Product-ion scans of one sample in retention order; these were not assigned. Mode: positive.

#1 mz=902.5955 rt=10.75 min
87.041 11
215.172 9
226.952 9
229.137 13
273.929 9
293.184 9
348.807 11
349.134 9
454.292 14
675.341 9
676.354 10
712.316 12
736.485 10
844.658 10
898.605 15
899.612 20
900.582 17
902.602 100

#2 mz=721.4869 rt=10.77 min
113.130 10
204.171 10
249.076 23
267.091 15
280.156 10
281.084 11
285.101 16
316.196 10
326.804 10
351.724 11
577.518 13
607.351 12
660.473 13
662.480 12
670.403 12
703.404 12
719.473 50
721.486 100

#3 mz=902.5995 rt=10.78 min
159.099 11
220.205 10
239.194 12
254.160 13
307.121 14
343.223 13
352.907 13
388.169 12
423.197 12
465.286 11
527.423 12
601.555 11
649.459 11
763.435 11
775.506 12
815.042 12
900.577 22
902.598 100

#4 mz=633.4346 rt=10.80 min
107.970 6
226.950 6
239.105 6
260.795 6
323.321 7
338.277 6
404.255 6
409.179 6
465.256 7
519.882 8
521.309 23
522.323 6
524.365 6
530.927 6
531.362 6
589.462 8
631.403 18
633.432 100

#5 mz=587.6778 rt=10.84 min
51.909 11
52.019 11
70.895 10
190.098 10
216.969 17
217.239 11
257.229 10
283.330 10
292.186 11
338.039 14
366.071 10
448.393 19
461.240 10
479.434 10
485.445 12
566.985 11
585.604 11
587.678 100

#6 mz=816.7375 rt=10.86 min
137.103 7
283.179 14
293.237 17
317.220 7
320.216 13
339.231 6
371.285 7
430.266 7
647.133 6
704.591 8
756.720 19
757.698 11
811.198 7
813.757 7
813.853 7
814.721 37
815.198 20
816.734 100

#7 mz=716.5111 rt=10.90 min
83.011 18
95.046 17
146.950 15
163.166 18
194.126 17
216.922 15
276.954 15
334.310 22
335.219 63
335.269 17
391.284 32
430.272 15
441.210 16
499.332 15
519.391 21
624.399 15
714.520 16
716.512 100

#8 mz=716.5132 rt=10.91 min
151.074 33
203.074 13
207.133 14
223.103 15
279.152 27
283.267 18
286.192 16
335.223 48
349.239 16
391.283 22
392.294 17
482.257 15
497.294 14
519.378 20
577.518 26
654.161 14
702.409 13
716.518 100

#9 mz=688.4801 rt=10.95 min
159.104 20
202.070 20
310.199 19
313.185 100
314.183 21
390.757 19
463.492 24
476.581 20
504.345 29
553.394 87
554.398 29
576.359 27
648.038 20
685.439 30
685.541 30
686.437 35
686.954 20
688.480 94

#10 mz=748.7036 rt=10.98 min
171.005 5
227.000 6
229.138 4
256.221 4
303.279 4
313.250 9
371.243 4
397.364 6
506.453 7
554.522 8
666.683 12
688.665 32
689.669 17
689.804 4
690.664 5
744.725 5
745.710 6
748.700 100

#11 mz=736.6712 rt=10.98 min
227.005 17
239.147 35
257.160 19
279.145 20
279.170 11
281.166 12
293.245 11
376.270 11
391.402 11
554.524 14
563.485 12
623.509 15
674.653 14
675.630 14
733.653 82
734.165 23
734.678 68
736.672 100

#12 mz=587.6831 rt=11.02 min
186.173 8
188.000 8
205.179 8
215.107 8
218.964 8
224.098 8
334.026 9
335.893 9
402.070 9
406.403 8
411.070 8
459.425 8
480.458 9
485.382 8
531.578 7
566.011 9
584.594 9
587.685 100

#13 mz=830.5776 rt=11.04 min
87.047 5
145.086 4
157.102 4
295.120 4
308.130 4
334.175 6
349.202 4
362.934 5
389.202 4
391.224 5
443.465 4
478.318 6
659.428 4
755.512 4
773.520 4
784.675 4
828.564 23
830.579 100

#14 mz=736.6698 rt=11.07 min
136.006 17
166.909 18
167.184 17
227.039 16
233.128 17
237.126 20
239.144 67
279.149 16
391.367 21
497.388 15
613.658 15
648.579 24
674.612 20
675.639 29
733.650 60
734.659 100
734.701 29
736.673 99

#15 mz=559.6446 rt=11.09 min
132.134 12
136.108 15
173.175 11
175.074 13
176.102 10
185.019 11
219.264 13
252.932 12
282.340 11
310.194 12
329.322 12
336.363 12
342.053 11
411.350 11
513.548 11
515.524 12
516.436 12
559.646 100

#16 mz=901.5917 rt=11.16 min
113.074 11
121.100 8
233.164 17
233.185 11
244.167 10
291.285 9
299.265 9
300.258 11
300.304 11
430.917 10
514.995 10
646.339 9
649.484 9
815.039 10
816.607 9
885.724 10
898.617 11
901.590 100

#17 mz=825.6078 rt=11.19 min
192.951 15
258.154 17
265.105 15
283.125 18
289.192 17
306.179 17
316.156 17
332.154 19
332.183 18
332.834 16
334.166 49
352.175 100
353.178 15
477.339 32
661.463 19
718.440 15
770.561 25
823.554 34

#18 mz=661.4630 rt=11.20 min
167.116 12
208.127 10
278.173 11
280.179 11
283.268 10
288.228 14
297.203 16
308.883 12
309.218 12
318.242 12
342.998 10
459.906 10
477.312 23
478.337 11
601.471 10
658.508 13
659.505 17
661.464 100

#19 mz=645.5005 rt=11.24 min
167.068 19
185.080 14
195.066 10
211.058 30
213.074 100
214.077 10
231.094 12
286.150 11
392.267 11
423.198 16
475.304 10
477.322 11
535.326 46
536.324 30
537.335 20
587.430 10
588.432 10
589.443 19

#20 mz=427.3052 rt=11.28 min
90.979 14
158.967 27
161.023 15
163.058 11
176.064 10
190.971 13
226.946 12
230.989 11
256.250 13
285.002 15
339.086 11
358.148 12
371.163 16
383.186 12
389.343 10
425.291 11
425.358 19
427.304 100

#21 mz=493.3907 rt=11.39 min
64.930 5
90.979 9
107.969 5
123.042 5
173.041 5
177.065 6
195.140 6
223.135 8
229.160 5
269.139 23
270.146 9
294.682 6
381.266 76
382.269 37
383.273 8
446.356 5
490.443 5
493.391 100

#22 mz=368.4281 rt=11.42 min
114.133 6
135.006 5
162.052 5
176.072 9
183.187 7
184.892 8
189.083 7
189.113 7
231.069 5
242.849 6
254.900 6
259.328 5
283.093 5
324.326 22
325.319 11
337.939 7
350.325 8
368.427 100

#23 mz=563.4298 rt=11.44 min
125.134 14
158.969 15
176.068 13
216.916 15
222.972 14
282.283 37
310.308 18
310.356 13
327.339 20
340.184 14
451.301 33
452.303 14
473.274 13
560.514 42
561.329 100
561.390 14
561.857 14
563.432 88

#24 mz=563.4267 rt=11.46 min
148.053 6
148.928 7
158.963 7
175.036 11
260.203 7
275.159 8
282.294 8
309.322 7
310.307 18
322.954 7
449.278 10
451.305 7
453.299 8
515.320 9
560.517 8
561.324 36
561.407 10
563.428 100

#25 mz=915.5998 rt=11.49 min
175.134 17
200.117 14
204.124 14
211.122 14
226.942 14
258.158 16
299.261 29
429.375 13
553.539 16
641.425 17
641.984 14
645.343 21
744.880 17
746.058 14
748.520 14
895.070 14
911.583 15
915.604 100

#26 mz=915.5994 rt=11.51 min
110.031 21
206.138 16
216.922 37
233.147 22
244.169 18
276.167 24
379.198 16
464.324 18
533.309 17
540.976 19
635.395 19
742.872 19
781.558 17
791.546 21
856.187 18
911.587 28
913.651 23
915.598 100

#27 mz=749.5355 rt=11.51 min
115.075 15
179.108 15
223.089 14
251.090 19
264.121 16
536.182 19
576.381 21
619.362 16
636.401 18
666.529 14
667.534 20
688.510 66
689.519 26
702.413 26
745.533 37
746.537 18
747.508 31
749.540 100

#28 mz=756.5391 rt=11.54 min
81.074 22
116.076 28
176.068 30
195.003 22
203.132 35
226.950 29
233.194 21
243.084 20
269.117 21
293.178 21
320.158 33
336.813 22
400.017 22
647.455 22
742.484 22
752.436 20
754.574 24
756.534 100

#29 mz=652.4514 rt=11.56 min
121.104 13
242.904 13
264.123 30
274.950 13
282.133 13
320.104 19
349.249 13
439.202 14
440.210 16
495.270 100
495.353 13
496.270 47
497.265 19
551.332 60
551.434 18
552.334 29
607.398 32
608.401 39

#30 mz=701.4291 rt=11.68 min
154.083 6
177.116 7
186.119 5
242.296 6
246.223 10
261.137 6
313.268 4
391.281 6
514.445 5
583.446 5
589.430 5
625.387 5
675.452 5
680.452 5
690.461 7
698.449 15
699.482 6
701.428 100

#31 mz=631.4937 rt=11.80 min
141.097 15
233.163 14
259.131 15
286.184 13
418.249 29
474.314 87
475.316 56
515.480 19
530.377 100
531.383 15
532.381 27
533.375 18
586.434 52
587.440 40
588.444 13
628.490 16
628.754 17
629.573 15

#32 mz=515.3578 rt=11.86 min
164.138 11
174.095 11
175.061 10
177.167 11
199.107 15
278.024 14
318.835 10
337.801 10
351.306 10
378.993 10
415.373 14
461.242 10
500.495 13
509.297 10
513.400 13
513.460 15
513.507 10
515.355 100

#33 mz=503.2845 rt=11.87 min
140.102 22
162.054 18
184.980 16
208.107 14
247.170 15
253.204 14
287.187 15
332.188 14
348.762 18
399.230 15
411.288 14
415.054 18
457.275 35
500.529 13
501.192 16
501.337 17
501.526 13
503.285 100

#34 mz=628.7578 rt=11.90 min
118.102 18
158.971 14
175.132 14
186.123 33
200.965 14
226.952 25
244.172 17
265.192 15
292.225 14
323.162 14
390.991 14
397.944 14
467.311 17
530.379 25
531.391 19
586.438 100
586.982 14
592.936 15

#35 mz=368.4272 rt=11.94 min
86.095 8
107.976 12
160.965 10
162.054 7
175.030 10
176.063 7
184.167 9
184.902 7
185.887 5
230.980 6
259.000 4
301.166 7
308.070 8
311.131 5
324.324 10
324.365 7
325.343 11
368.427 100

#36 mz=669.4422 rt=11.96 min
80.947 15
158.986 12
175.038 15
226.953 31
243.031 14
247.940 11
335.184 16
400.245 14
474.312 12
475.322 16
489.232 12
511.576 12
530.382 22
531.390 12
586.450 14
646.930 13
649.440 12
669.444 100

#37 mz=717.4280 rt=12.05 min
151.110 5
193.161 7
228.146 8
238.104 4
260.243 8
312.047 6
439.006 4
441.220 8
449.860 5
497.282 100
498.284 33
499.280 7
530.376 5
530.854 5
564.420 5
608.417 12
660.502 6
717.428 21

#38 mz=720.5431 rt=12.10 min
87.048 10
151.111 10
216.928 13
324.144 10
436.269 11
452.311 14
453.305 10
496.294 18
497.283 37
498.286 17
548.406 17
577.644 9
608.421 47
609.418 33
627.440 9
717.421 12
718.462 10
720.545 100

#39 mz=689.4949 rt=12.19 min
45.994 10
90.976 16
184.890 10
224.101 10
226.956 15
242.284 12
323.133 19
323.931 10
421.264 10
559.097 10
577.362 19
578.382 19
685.440 12
685.544 13
686.546 10
687.440 11
687.525 10
689.499 100

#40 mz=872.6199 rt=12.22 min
87.059 13
90.980 11
162.061 14
184.893 10
210.901 11
229.143 13
258.162 12
259.095 11
356.992 10
362.156 20
430.921 14
436.259 10
478.829 10
526.783 11
535.249 12
812.607 13
870.598 26
872.617 100

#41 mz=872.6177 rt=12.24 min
90.980 12
145.086 9
176.070 9
226.948 14
279.088 9
287.169 12
332.839 9
362.169 9
369.150 11
376.948 10
436.221 11
468.798 11
482.319 9
655.062 10
815.564 10
870.603 31
870.663 11
872.623 100

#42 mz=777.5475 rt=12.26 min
87.043 16
90.980 14
163.113 14
198.978 16
218.922 20
267.083 28
299.126 15
311.943 14
324.253 15
336.141 15
341.163 14
380.023 16
435.923 14
471.290 14
604.961 13
775.530 26
775.611 15
777.546 100

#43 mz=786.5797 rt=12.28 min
53.936 20
132.104 15
157.121 21
184.888 16
216.922 13
226.945 15
312.056 15
375.965 16
409.237 14
420.876 13
425.239 16
460.307 13
463.246 15
465.006 18
510.823 15
714.459 14
784.566 57
786.584 100

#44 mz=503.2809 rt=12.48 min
132.994 9
162.051 10
163.000 13
176.068 13
184.886 14
185.886 11
229.083 10
238.150 13
238.960 13
247.223 9
252.966 10
341.199 11
371.132 14
371.162 21
399.248 13
435.077 10
457.278 22
503.286 100

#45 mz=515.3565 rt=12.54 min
80.951 15
90.977 17
158.964 20
162.074 12
176.063 22
177.054 15
196.001 14
253.977 14
257.270 12
283.263 13
287.198 12
311.019 16
313.281 13
322.864 12
324.838 15
454.998 12
513.416 19
515.352 100

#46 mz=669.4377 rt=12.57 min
87.047 4
90.976 4
107.972 4
120.968 6
194.023 3
206.135 3
211.053 3
221.178 3
226.947 14
248.229 3
312.294 3
364.042 3
518.175 3
584.387 4
603.410 3
649.455 3
666.086 4
669.438 100

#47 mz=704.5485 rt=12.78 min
190.126 33
226.959 35
245.123 37
286.145 78
287.192 25
304.156 78
322.167 100
350.159 27
362.928 29
416.290 32
434.293 45
462.288 64
463.289 42
480.298 31
574.409 48
645.375 29
689.610 29
701.439 26

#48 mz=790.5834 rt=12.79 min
176.069 13
216.923 38
226.953 19
233.195 11
289.193 12
300.112 13
362.934 11
376.188 13
385.818 12
397.871 12
447.974 11
458.372 13
515.248 13
516.352 14
677.437 12
787.588 16
788.564 16
790.584 100

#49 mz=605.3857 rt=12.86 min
225.084 14
263.172 11
340.935 11
351.071 10
355.071 11
356.057 12
390.260 11
402.273 10
482.669 10
537.393 100
538.396 22
539.374 13
542.544 12
562.449 14
602.567 13
603.352 11
603.407 73
603.614 12

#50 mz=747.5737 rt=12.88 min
123.098 6
158.966 6
212.103 6
226.950 6
241.071 6
272.187 6
300.268 5
342.211 6
369.689 6
523.330 6
597.557 6
633.434 8
635.290 6
635.451 9
636.448 11
745.122 6
745.558 24
747.575 100

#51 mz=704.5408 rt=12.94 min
190.120 36
226.952 27
245.120 33
286.142 60
304.154 67
305.155 22
322.163 100
323.171 22
332.144 22
350.160 65
351.162 24
434.288 67
462.283 73
463.287 28
591.379 26
607.381 36
663.451 25
704.538 67

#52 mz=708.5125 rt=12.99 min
286.145 6
305.160 8
322.162 9
350.166 7
439.202 16
462.292 6
495.267 65
496.270 28
551.329 66
552.331 34
553.330 12
607.393 100
608.396 45
609.398 16
663.453 85
664.460 39
665.463 10
666.457 6

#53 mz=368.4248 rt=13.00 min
148.027 4
149.135 8
162.994 10
175.009 11
183.192 6
184.167 10
222.906 8
251.133 7
260.288 12
260.316 6
267.186 9
314.244 5
324.318 10
325.319 8
365.805 5
368.427 100

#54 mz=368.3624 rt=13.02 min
163.977 6
183.160 12
184.875 7
244.093 8
302.684 13
315.068 8
324.275 20
325.265 6
349.106 7
349.307 7
368.361 100

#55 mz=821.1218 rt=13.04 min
90.950 3
158.041 9
158.062 3
159.982 4
305.111 3
334.022 3
346.957 3
619.734 3
659.444 4
684.545 4
685.070 4
685.195 100
685.315 7
686.196 46
687.201 21
688.207 6
791.252 3
818.382 5

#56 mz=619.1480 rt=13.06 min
158.907 10
301.068 7
358.760 10
379.060 7
398.302 8
418.842 8
438.985 9
455.296 9
515.134 10
573.160 8
573.241 8
595.200 8
616.386 9
616.445 7
617.183 14
617.270 8
617.346 8
619.147 100

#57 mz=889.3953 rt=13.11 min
57.924 12
90.976 16
158.964 22
219.082 9
224.210 10
226.218 19
226.879 10
226.951 100
226.980 14
228.988 11
229.145 12
362.719 13
575.383 10
685.423 19
686.425 12
686.526 15
688.977 11
823.540 10

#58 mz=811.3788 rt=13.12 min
117.088 10
145.069 11
146.070 11
147.153 11
150.102 10
150.131 19
151.130 21
152.094 11
153.110 14
226.951 10
231.193 11
233.175 11
417.258 16
430.168 10
551.335 11
685.428 100
686.437 29
687.437 14

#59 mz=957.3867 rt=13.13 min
115.077 11
115.953 11
146.089 10
158.966 23
216.225 9
226.952 100
228.949 9
229.142 11
294.937 39
296.227 10
342.876 10
614.822 10
625.839 11
685.433 36
686.437 22
697.377 14
754.499 12
915.316 12

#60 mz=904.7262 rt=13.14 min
107.970 13
176.072 10
188.069 9
234.944 8
241.104 10
241.177 12
241.203 9
241.245 9
242.284 100
243.285 16
243.936 14
430.911 10
430.926 9
608.382 10
663.440 19
685.427 14
901.613 8
903.112 9

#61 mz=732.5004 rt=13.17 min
175.035 6
195.004 7
196.042 6
226.951 24
242.919 9
252.875 8
362.924 10
388.867 7
551.328 9
591.550 7
607.393 8
608.381 9
663.472 10
686.435 21
687.442 100
687.531 6
688.448 53
689.453 27

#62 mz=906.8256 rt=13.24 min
124.037 10
124.086 11
185.892 10
216.819 14
216.925 18
226.950 36
226.981 10
242.285 100
247.169 25
347.838 11
362.921 14
498.898 14
551.331 17
607.379 13
663.459 30
685.435 10
685.488 11
686.460 11

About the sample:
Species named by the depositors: Homo sapiens
Mass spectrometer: maXis
Preparation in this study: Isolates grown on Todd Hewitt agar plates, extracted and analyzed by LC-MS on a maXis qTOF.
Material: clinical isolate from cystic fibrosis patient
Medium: Todd Hewitt agar
Title: CF Strains Todd Hewitt Agar
Keywords: Cystic fibrosis, bacterial isolates
